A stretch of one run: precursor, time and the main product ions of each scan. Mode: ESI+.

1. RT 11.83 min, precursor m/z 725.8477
409.2693:93 438.2903:96 447.2943:77 467.3101:100 496.3314:85 505.3358:70 525.3525:66 563.3769:68 621.4189:67 679.4603:77

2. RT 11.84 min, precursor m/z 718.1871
117.0960:90 175.1362:84 389.2531:72 438.2918:70 447.2940:100 467.3116:67 505.3365:80 563.3765:81 621.4199:77 714.9774:67

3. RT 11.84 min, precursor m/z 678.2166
175.1350:83 409.2681:77 438.2885:87 447.2909:59 467.3120:100 496.3296:67 525.8520:58 554.3712:84 583.3932:61 621.4186:54

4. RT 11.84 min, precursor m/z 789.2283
117.0952:78 389.2537:58 409.2710:73 447.2943:57 504.3315:76 562.3718:57 725.5004:100 725.8369:68 737.5060:74 740.5112:65

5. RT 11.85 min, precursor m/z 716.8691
117.0954:56 380.2498:57 409.2683:65 438.2898:71 447.2945:83 467.3103:55 714.4752:74 714.7268:100 714.9816:100 715.2299:71

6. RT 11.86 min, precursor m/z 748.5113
725.4987:92 725.8337:100 726.1667:67 726.5005:37 726.8370:17 727.1696:4 744.8412:12 745.1779:19 745.5120:8 745.8414:6

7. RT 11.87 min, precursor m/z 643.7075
417.2688:56 438.2937:64 468.3017:55 482.3112:54 526.3419:50 562.8737:49 628.4099:51 640.4092:74 640.9092:100 641.4260:79

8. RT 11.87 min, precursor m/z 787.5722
117.0967:80 157.1268:89 175.1383:73 417.2701:77 446.2885:82 475.3069:76 504.3322:100 562.3717:71 679.4624:88 737.5018:85

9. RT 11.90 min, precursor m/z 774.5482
117.0951:55 409.2688:37 424.2757:37 438.2888:35 447.2907:35 453.2970:42 511.3347:34 725.4966:100 725.8315:98 726.1679:51

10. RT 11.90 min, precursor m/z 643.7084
117.0949:57 409.2704:60 467.8040:57 482.3195:77 496.3297:72 512.3308:54 554.3720:65 640.4100:69 640.9185:100 641.4213:86

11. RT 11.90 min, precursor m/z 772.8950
117.0943:78 175.1368:54 424.2781:51 438.2920:50 453.2925:47 482.3203:47 511.3358:55 725.4971:91 725.8341:100 726.1675:88

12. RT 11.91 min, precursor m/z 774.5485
117.0954:80 424.2724:57 453.2920:61 467.3101:57 482.3150:61 511.3361:52 725.5001:100 725.8313:96 726.1672:83 726.5031:49

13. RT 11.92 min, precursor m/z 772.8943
117.0955:68 424.2735:47 453.2947:51 482.3134:48 505.3329:53 679.4591:47 725.4920:86 725.8306:100 726.1656:57 737.5005:48

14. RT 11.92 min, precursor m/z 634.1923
117.0953:36 158.9678:64 226.9534:100 395.2529:30 424.2769:31 447.2950:31 453.2949:53 475.3096:31 482.3188:30 631.4064:47

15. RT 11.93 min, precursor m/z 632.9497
158.9691:80 226.9554:100 431.2736:65 446.2844:47 482.3177:45 533.3508:54 547.3772:46 554.3808:64 621.4208:55 631.3969:89

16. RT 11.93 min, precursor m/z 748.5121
725.4971:90 725.8339:100 726.1653:86 726.5007:36 726.8333:14 744.8445:40 745.1792:60 745.5124:44 745.8478:24 746.1864:9

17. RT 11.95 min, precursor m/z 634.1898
99.0850:66 157.1258:38 226.9526:100 380.2498:61 402.2651:45 467.3105:39 482.3125:44 525.3500:47 623.3969:40 631.4041:43

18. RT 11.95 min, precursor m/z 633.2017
158.9664:82 175.1361:58 226.9533:83 410.2603:56 519.3457:70 525.3519:58 540.3574:69 548.3548:81 583.3938:56 631.4033:100

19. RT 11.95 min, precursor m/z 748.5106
725.4974:90 725.8325:100 726.1655:56 726.4999:35 726.8378:16 744.8427:66 745.1779:92 745.5150:67 745.8464:37 746.1809:16

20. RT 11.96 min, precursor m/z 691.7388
115.0785:62 117.0953:100 403.2529:57 505.3339:71 533.3499:63 548.3538:58 583.3936:59 621.4072:67 689.2083:76 689.4487:86

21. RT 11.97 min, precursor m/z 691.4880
117.0960:93 157.1277:54 226.9524:50 454.2841:48 482.3143:49 496.3309:56 504.3241:49 541.3502:58 656.4236:50 689.4514:100

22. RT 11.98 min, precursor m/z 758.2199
117.0960:100 402.2580:82 409.2691:84 431.2827:86 438.2899:77 496.3326:84 518.3423:93 547.3578:78 621.4156:78 679.4556:90

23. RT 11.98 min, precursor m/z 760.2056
117.0945:71 380.2447:63 402.2588:71 409.2682:74 431.2796:85 438.2886:100 467.3117:75 489.3219:83 496.3291:61 547.3618:67

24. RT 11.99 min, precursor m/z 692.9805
117.0941:95 175.1348:100 388.2480:88 425.2650:74 446.2856:76 468.2967:71 475.3105:82 555.3661:71 621.4071:73 635.4191:74

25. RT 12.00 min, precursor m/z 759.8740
117.0961:75 409.2673:75 431.2825:75 438.2885:74 447.2937:72 460.3039:100 467.3083:84 489.3228:86 496.3341:81 723.4829:67

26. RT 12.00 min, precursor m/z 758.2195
115.0807:58 117.0963:100 175.1363:83 460.3029:67 467.3074:56 489.3208:60 496.3321:65 518.3455:70 563.3789:62 621.4178:64

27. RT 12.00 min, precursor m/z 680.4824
117.0961:70 482.3162:41 519.3306:40 677.2075:63 677.4147:61 677.4518:86 677.7039:49 677.9503:61 678.2034:100 678.4554:85

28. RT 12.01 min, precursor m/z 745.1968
117.0967:30 409.2679:55 438.2896:47 447.2914:32 496.3291:39 525.3519:36 679.4612:41 725.4955:88 725.8312:100 726.1645:75

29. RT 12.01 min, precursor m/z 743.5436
117.0958:36 438.2873:44 447.2957:34 467.3100:35 496.3293:39 725.4980:64 725.8314:58 740.1719:49 740.5059:100 740.8475:42

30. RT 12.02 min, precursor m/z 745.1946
409.2686:65 438.2903:53 447.2911:52 467.3110:66 496.3303:72 621.4198:47 725.4975:100 725.8347:99 726.1700:53 737.5018:51

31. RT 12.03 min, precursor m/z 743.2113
117.0950:60 447.2939:62 467.3109:75 496.3324:61 505.3361:65 621.4164:59 725.4979:61 725.8359:60 740.1766:72 740.5067:100

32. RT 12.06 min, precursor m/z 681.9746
175.1377:75 403.2519:100 417.2626:62 431.2798:82 439.2832:61 447.2898:61 453.2926:68 475.3121:94 497.3214:87 679.4557:84

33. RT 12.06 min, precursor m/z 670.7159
87.0497:43 388.2476:46 439.2805:41 446.2882:37 453.2951:35 504.3256:43 598.4014:35 667.1980:80 667.4417:100 667.7014:63

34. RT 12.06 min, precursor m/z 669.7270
117.0954:36 175.1374:28 226.9559:30 666.2094:79 666.4576:100 666.7075:54 666.9473:60 667.1985:51 667.4467:74 667.6999:30

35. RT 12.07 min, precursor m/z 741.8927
117.0954:66 409.2704:87 438.2903:100 447.2944:70 467.3124:87 496.3297:93 525.3548:74 563.3769:66 621.4200:75 737.5002:74

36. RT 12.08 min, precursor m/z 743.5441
175.1371:71 389.2539:70 409.2708:83 438.2910:83 447.2947:87 467.3131:100 496.3326:93 621.4211:74 679.4622:82 737.5025:85

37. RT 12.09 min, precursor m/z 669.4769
117.0953:26 526.3449:25 613.4006:25 665.9559:68 666.2076:92 666.4570:100 666.7124:43 666.9490:42 667.2067:56 667.4493:56

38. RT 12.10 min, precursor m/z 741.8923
117.0956:70 380.2477:69 409.2710:88 438.2929:97 447.2956:83 467.3140:100 496.3319:91 505.3375:81 525.3533:79 737.5020:76

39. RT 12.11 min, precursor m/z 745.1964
409.2705:92 438.2912:100 447.2944:86 467.3114:100 496.3331:82 505.3377:66 525.3547:72 621.4208:63 679.4608:74 737.5029:83

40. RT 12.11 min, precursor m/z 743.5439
117.0964:76 438.2909:87 447.2952:100 467.3111:85 496.3328:88 505.3353:78 525.3534:77 621.4189:70 679.4637:76 737.5054:88

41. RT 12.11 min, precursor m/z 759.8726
117.0963:82 175.1376:70 402.2622:73 431.2834:100 438.2893:71 460.3036:86 467.3133:97 489.3234:88 496.3330:70 525.3546:69

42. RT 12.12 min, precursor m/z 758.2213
117.0959:100 175.1379:80 409.2703:74 431.2837:82 433.2805:73 438.2915:84 460.3067:84 489.3263:75 518.3453:82 547.3707:81

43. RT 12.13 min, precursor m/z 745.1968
409.2703:72 438.2918:95 447.2962:75 467.3134:100 496.3329:79 505.3375:67 525.3555:67 621.4211:59 679.4628:66 737.5067:75

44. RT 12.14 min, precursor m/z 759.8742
117.0965:96 175.1372:76 431.2833:83 438.2914:100 460.3028:83 467.3138:77 489.3256:91 496.3346:84 525.3532:83 679.4600:79

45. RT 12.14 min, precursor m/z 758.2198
117.0961:92 431.2841:75 438.2914:94 460.3062:100 467.3142:73 489.3255:80 496.3357:69 665.4483:68 679.4618:72 723.4916:67

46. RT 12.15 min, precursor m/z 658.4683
175.1377:49 395.2533:45 438.2981:43 446.2903:48 453.2965:42 475.3150:44 482.3175:52 655.9413:73 656.1909:100 656.4431:78

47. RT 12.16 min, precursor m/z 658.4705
115.0799:78 117.0964:87 389.2506:76 417.2711:88 438.2907:75 504.3275:81 511.3439:85 569.3824:94 651.4308:74 656.1945:100

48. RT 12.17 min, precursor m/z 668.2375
117.0970:29 158.9698:20 226.9554:43 409.2682:21 432.2798:19 467.3129:19 665.9572:45 666.2083:100 666.4623:75 666.7053:51

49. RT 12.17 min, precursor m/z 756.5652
117.0958:75 409.2702:95 438.2892:98 460.3036:91 467.3118:100 489.3237:93 496.3342:97 505.3385:80 518.3422:76 525.3516:74

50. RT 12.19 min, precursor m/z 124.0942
77.0444:4 79.0590:4 83.0654:35 94.0711:4 107.0675:9 107.0763:9 120.0850:4 121.0920:16 122.1000:32 124.0910:100

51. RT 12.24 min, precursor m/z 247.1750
83.0655:5 107.0661:7 124.0919:100 125.0946:5 148.0915:24 165.1182:10

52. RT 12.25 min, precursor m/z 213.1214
132.0654:30 173.0963:100

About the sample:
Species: Mus musculus
Instrument: impact
Time: day 10 post-infection
Treatment: uninfected control
Material: feces
Latitude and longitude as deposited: 32.84 N, 117.26 W
Extract: 50% methanol
Health: healthy
Method: LC-MS C18 positive ESI, maXis Impact
Infection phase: post
